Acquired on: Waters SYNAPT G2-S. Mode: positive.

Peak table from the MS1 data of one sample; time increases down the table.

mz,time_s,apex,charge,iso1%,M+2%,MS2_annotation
449.139,235,3.5e3,-,-,-,
269.134,235,3.4e3,-,-,-,
343.136,235,3.3e3,-,-,-,
425.141,240,6.8e3,1,26,-,
185.115,240,6.3e3,-,-,-,
251.125,240,4.0e3,-,-,-,
481.129,240,3.0e3,-,-,-,
407.130,240,2.8e3,-,-,-,
328.210,243,3.3e3,-,-,-,
265.103,248,1.5e4,1,10,-,
399.160,248,3.5e3,-,-,-,
509.159,255,2.3e4,-,-,-,
197.080,255,2.0e4,-,-,-,
435.122,255,3.8e3,-,-,-,
133.064,255,3.6e3,-,-,-,
221.077,263,5.0e3,-,-,-,
409.144,263,2.7e3,1,28,-,
271.164,268,1.9e5,-,-,-,
130.065,268,5.0e4,-,-,-,
130.050,268,3.6e4,-,-,-,
254.138,268,2.5e4,-,-,-,C13H20NO4+
328.210,268,2.5e4,1,17,-,
147.076,268,2.1e4,-,-,-,
129.066,268,2.0e4,-,-,-,
125.096,268,1.5e4,-,-,-,
315.127,268,1.0e4,-,-,-,
267.119,268,6.7e3,-,-,-,
253.154,268,6.5e3,-,-,-,
276.120,268,5.8e3,-,-,-,
265.120,268,3.3e3,-,-,-,
369.150,271,1.9e6,1,15,2,
293.145,271,6.6e5,1,12,2,
311.148,271,1.9e5,-,-,-,
385.122,271,5.6e4,-,-,-,
135.117,271,4.7e4,1,10,-,
429.170,271,3.6e4,-,-,-,
107.086,271,3.0e4,-,-,-,
153.127,271,2.7e4,-,-,-,
193.120,271,2.7e4,-,-,-,
247.132,271,2.6e4,-,-,-,
283.153,271,2.1e4,-,-,-,
275.126,271,2.0e4,-,-,-,
193.061,271,2.0e4,-,-,-,
391.132,271,1.4e4,1,19,-,
184.056,271,1.4e4,2,19,-,
400.079,271,1.1e4,-,-,-,
231.137,271,8.4e3,-,-,-,
266.146,271,7.7e3,-,-,-,
118.065,271,7.6e3,-,-,-,
229.122,271,7.6e3,-,-,-,
105.070,271,7.0e3,-,-,-,
249.147,271,6.5e3,-,-,-,
123.081,271,5.6e3,1,11,-,
219.137,271,5.5e3,-,-,-,
431.119,271,4.9e3,-,-,-,
163.111,271,4.4e3,-,-,-,
165.127,271,4.4e3,-,-,-,
159.116,271,4.3e3,-,-,-,
223.132,271,4.2e3,-,-,-,
172.976,271,4.0e3,-,-,-,
205.122,271,3.7e3,-,-,-,
201.127,271,3.7e3,-,-,-,
177.127,271,3.6e3,-,-,-,
445.144,271,3.4e3,-,-,-,
145.101,271,3.4e3,-,-,-,
263.066,271,3.4e3,-,-,-,
199.021,271,3.3e3,-,-,-,
149.132,271,3.3e3,-,-,-,
171.080,271,3.3e3,-,-,-,
133.101,271,2.9e3,-,-,-,
301.160,271,2.9e3,-,-,-,
143.085,271,2.8e3,-,-,-,
137.132,271,2.6e3,-,-,-,
202.067,271,2.6e3,-,-,-,
119.086,271,2.5e3,-,-,-,
131.085,271,2.5e3,-,-,-,
269.135,276,5.9e4,-,-,-,
147.117,276,9.3e3,-,-,-,
175.112,276,5.5e3,-,-,-,
157.101,276,2.6e3,-,-,-,
223.072,280,2.6e3,-,-,-,
235.132,283,2.7e3,-,-,-,
369.150,288,4.5e5,1,15,-,
311.147,288,3.0e4,-,-,-,
193.061,288,2.4e4,2,17,-,
385.121,288,1.9e4,-,-,-,
391.132,288,1.8e4,1,19,-,
293.137,288,1.8e4,-,-,-,
184.056,288,1.1e4,-,-,-,
193.120,288,9.7e3,-,-,-,
135.117,288,9.6e3,-,-,-,
107.086,288,7.9e3,-,-,-,
400.079,288,7.8e3,-,-,-,
247.132,288,6.7e3,-,-,-,
333.129,288,5.5e3,-,-,-,
283.153,288,5.3e3,-,-,-,
401.085,288,3.4e3,-,-,-,
231.136,288,3.4e3,-,-,-,
286.200,288,2.6e3,-,-,-,
121.065,296,4.0e3,-,-,-,
